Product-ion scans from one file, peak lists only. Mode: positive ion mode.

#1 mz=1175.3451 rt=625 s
n  peak_mz  Abund
1  509.2796  19
2  671.3322  34
3  689.2523  31
4  833.3325  34
5  851.3330  56
6  995.3380  45
7  1013.3883  75
8  1014.3601  18
9  1115.3196  100
10  1116.3743  33

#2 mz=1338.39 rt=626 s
n  peak_mz  Abund
1  671.2720  24
2  833.3607  31
3  851.3862  39
4  995.3885  34
5  1013.3198  62
6  1157.4000  42
7  1175.3313  78
8  1176.3802  33
9  1277.3942  100
10  1278.4281  52

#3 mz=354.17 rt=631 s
n  peak_mz  Abund
1  263.1252  53
2  264.1729  47
3  267.0430  39
4  272.1634  88
5  273.1310  24
6  309.1884  23
7  335.1281  70
8  336.2182  100
9  337.2940  29
10  345.4071  41

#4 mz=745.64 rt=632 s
n  peak_mz  Abund
1  469.3434  31
2  487.2401  40
3  527.2156  99
4  555.1372  46
5  573.3181  39
6  641.2845  43
7  659.3566  38
8  726.4127  61
9  727.4346  100
10  728.3545  67

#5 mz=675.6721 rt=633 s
n  peak_mz  Abund
1  338.3654  25
2  339.4183  31
3  425.3086  20
4  527.3685  26
5  535.5372  41
6  658.3690  80
7  659.3796  100
8  660.4368  41
9  667.4622  29
10  668.5587  22

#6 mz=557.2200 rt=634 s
n  peak_mz  Abund
1  281.1696  35
2  299.2632  44
3  367.1664  68
4  385.1949  52
5  453.2193  71
6  471.2378  56
7  538.2872  68
8  539.3438  100
9  540.3376  53
10  547.6154  39

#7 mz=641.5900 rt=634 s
n  peak_mz  Abund
1  494.2967  18
2  512.5012  24
3  525.4847  21
4  526.3543  18
5  596.4435  19
6  622.2778  90
7  623.2983  100
8  624.2997  42
9  631.6666  37
10  632.6276  22

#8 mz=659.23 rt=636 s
n  peak_mz  Abund
1  383.2441  34
2  469.3169  54
3  487.2031  48
4  555.2802  54
5  573.2620  60
6  640.3140  90
7  641.3381  100
8  642.2670  44
9  649.0228  58
10  650.0927  33

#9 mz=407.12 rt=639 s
n  peak_mz  Abund
1  203.1310  23
2  245.2765  22
3  347.1587  100
4  348.2178  14
5  388.2920  49
6  389.1972  99
7  390.2987  22
8  397.0981  23
9  397.9926  34
10  398.9894  24

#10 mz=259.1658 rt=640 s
n  peak_mz  Abund
1  104.1065  20
2  199.2145  22
3  212.2479  9
4  213.2207  37
5  214.2048  25
6  222.1627  67
7  223.2803  18
8  240.1857  100
9  241.2301  94
10  242.1979  37

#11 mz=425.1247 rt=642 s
n  peak_mz  Abund
1  203.2424  17
2  237.1056  51
3  245.1549  100
4  266.1495  22
5  277.0559  19
6  366.9399  27
7  406.2882  42
8  407.1794  51
9  415.1508  35
10  416.0588  37

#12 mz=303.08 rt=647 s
n  peak_mz  Abund
1  129.1154  21
2  171.0208  22
3  175.1484  20
4  205.1691  20
5  213.2423  49
6  245.1690  36
7  284.1960  42
8  285.1328  100
9  286.1334  29
10  287.2653  38

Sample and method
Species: Bacillus
MS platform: LTQ FT
Sample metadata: material: bacterial colony; method: nanoDESI LTQ FT
Dataset: MS/MS networking guided analysis of molecule and gene cluster families - Figure 1
Repository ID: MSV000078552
